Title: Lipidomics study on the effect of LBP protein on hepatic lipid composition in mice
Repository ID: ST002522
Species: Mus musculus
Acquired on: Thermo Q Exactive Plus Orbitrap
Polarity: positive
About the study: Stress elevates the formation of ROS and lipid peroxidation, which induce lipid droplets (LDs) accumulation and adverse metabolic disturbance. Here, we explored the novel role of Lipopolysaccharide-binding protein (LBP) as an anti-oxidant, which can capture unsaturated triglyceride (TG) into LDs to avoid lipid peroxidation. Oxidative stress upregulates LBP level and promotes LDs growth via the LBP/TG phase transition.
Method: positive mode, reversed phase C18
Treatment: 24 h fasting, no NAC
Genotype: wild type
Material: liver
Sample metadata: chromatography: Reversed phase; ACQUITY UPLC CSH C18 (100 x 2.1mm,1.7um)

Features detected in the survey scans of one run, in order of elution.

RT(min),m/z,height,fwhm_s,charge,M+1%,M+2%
4.53,436.3412,1.2e6,11,1,24,-
4.60,456.4402,1.7e7,11,1,30,5
4.62,542.3207,2.2e6,19,1,28,-
4.62,862.5551,1.5e6,19,1,48,-
4.62,566.3207,1.0e6,18,1,36,-
4.62,810.5252,1.0e6,16,1,50,-
4.62,860.5389,9.9e5,17,1,58,-
4.64,590.3210,1.2e6,16,1,34,-
4.64,820.5454,9.7e5,19,1,58,-
4.66,538.4223,1.6e6,14,-,-,-
4.66,560.4038,1.4e6,12,1,36,-
4.68,300.2712,8.3e6,10,1,20,5
4.71,263.2363,1.3e6,15,1,22,-
4.73,312.2888,1.1e6,12,1,18,-
4.75,498.2874,9.4e6,9,1,31,3
4.75,480.2770,9.4e6,9,1,29,3
4.75,738.5325,6.0e6,9,1,49,13
4.75,515.3140,2.6e6,8,1,28,-
4.75,295.2625,2.4e6,12,1,19,-
4.75,836.5401,2.1e6,19,1,47,-
4.75,814.5571,2.1e6,39,1,46,-
4.75,925.5183,1.8e6,15,1,54,18
4.75,462.2662,1.6e6,8,1,30,-
4.75,449.3518,1.4e6,11,1,35,6
4.75,497.3037,1.0e6,9,1,34,-
4.75,372.2922,1.0e6,14,1,30,-
4.78,494.3596,3.2e6,11,1,26,5
4.78,1476.0568,1.3e6,7,1,99,66
4.80,781.5750,2.7e6,11,1,62,27
4.80,338.3407,2.5e6,9,1,25,-
4.89,665.3477,6.6e6,10,-,-,-
4.89,681.3658,3.2e6,10,1,41,11
4.89,684.3182,2.2e6,10,1,44,9
4.91,694.3988,1.2e7,9,1,43,9
4.91,643.2913,1.2e7,10,1,38,8
4.91,679.3627,3.0e6,10,-,-,-
4.91,659.2655,2.1e6,12,1,40,16
4.91,1258.6381,1.9e6,8,1,66,28
4.91,680.3573,1.5e6,9,-,-,-
4.91,1263.5934,1.4e6,8,1,67,26
4.93,1286.6685,1.4e6,8,1,72,36
4.93,731.3930,1.0e6,10,1,41,21
5.02,490.4246,2.7e6,15,1,34,5
5.02,496.3740,1.1e6,12,1,31,-
5.04,567.3789,9.4e6,9,1,32,6
5.04,545.3974,2.7e6,8,1,39,-
5.04,583.3534,1.1e6,11,1,39,-
5.04,415.3344,9.9e5,9,1,25,-
5.11,574.4371,4.8e6,9,1,39,10
5.11,473.3172,3.8e6,9,1,31,6
5.11,560.4218,1.8e6,9,1,37,9
5.11,796.5461,1.1e6,19,1,47,-
5.13,518.3751,2.1e6,9,1,37,-
5.16,593.3954,3.5e6,8,1,35,7
5.16,579.3792,2.3e6,9,1,31,6
5.16,571.4131,9.7e5,9,1,38,-
5.22,605.3957,2.1e6,10,1,35,9
5.48,860.5406,2.2e6,15,1,53,-
5.48,844.5445,1.9e6,25,1,55,-
5.55,580.4326,3.7e6,10,1,36,7
5.55,812.5407,3.1e6,12,1,42,-
5.55,889.4969,2.1e6,11,1,49,16
5.55,912.5729,1.9e6,10,1,53,19
5.57,884.5416,1.6e7,10,1,58,18
5.57,385.2727,5.9e6,10,1,27,4
5.57,867.5153,2.5e6,10,1,55,19
5.57,606.4486,1.1e6,10,1,36,-
5.60,774.5627,8.1e6,8,1,48,13
5.60,756.5520,1.0e6,8,1,48,-
5.62,738.3343,2.9e6,10,1,40,11
5.62,645.4339,1.5e6,32,1,36,-
5.62,668.5102,1.2e6,14,1,39,12
5.66,794.5306,1.4e6,7,1,44,-
5.75,321.3142,1.2e6,7,1,18,-
5.78,814.5572,7.9e6,10,1,46,30
5.78,796.5096,4.9e6,18,1,52,-
5.78,528.4974,2.2e6,8,1,31,-
5.78,778.4996,2.1e6,18,1,54,-
5.78,360.3225,2.0e6,12,1,21,-
5.78,810.5262,1.9e6,8,1,50,-
5.80,790.5575,1.0e7,10,1,46,13
5.80,786.5266,2.6e6,10,1,45,-
5.80,762.5052,2.5e6,21,1,46,-
5.80,874.7831,2.0e6,27,-,-,-
5.80,624.4471,1.6e6,6,1,38,-
5.80,872.7675,1.3e6,23,-,-,-
5.82,774.5625,1.5e7,9,1,47,14
5.82,361.2726,5.8e6,12,1,27,-
5.82,843.5146,4.7e6,12,1,44,-
5.82,586.4671,2.1e6,8,1,44,-
5.84,798.5616,6.3e6,14,1,48,-
5.84,865.4966,1.7e6,8,1,44,-
5.86,496.3386,9.8e6,17,1,26,5
5.86,520.3391,3.2e6,19,1,29,-
5.86,824.5761,3.1e6,14,1,52,17
5.86,524.3699,3.1e6,17,1,27,5
5.86,568.3383,2.2e6,19,-,-,-
5.86,780.5520,1.6e6,9,1,53,-
5.88,513.5341,4.5e6,9,1,33,9
5.90,518.3205,8.7e6,8,1,28,-
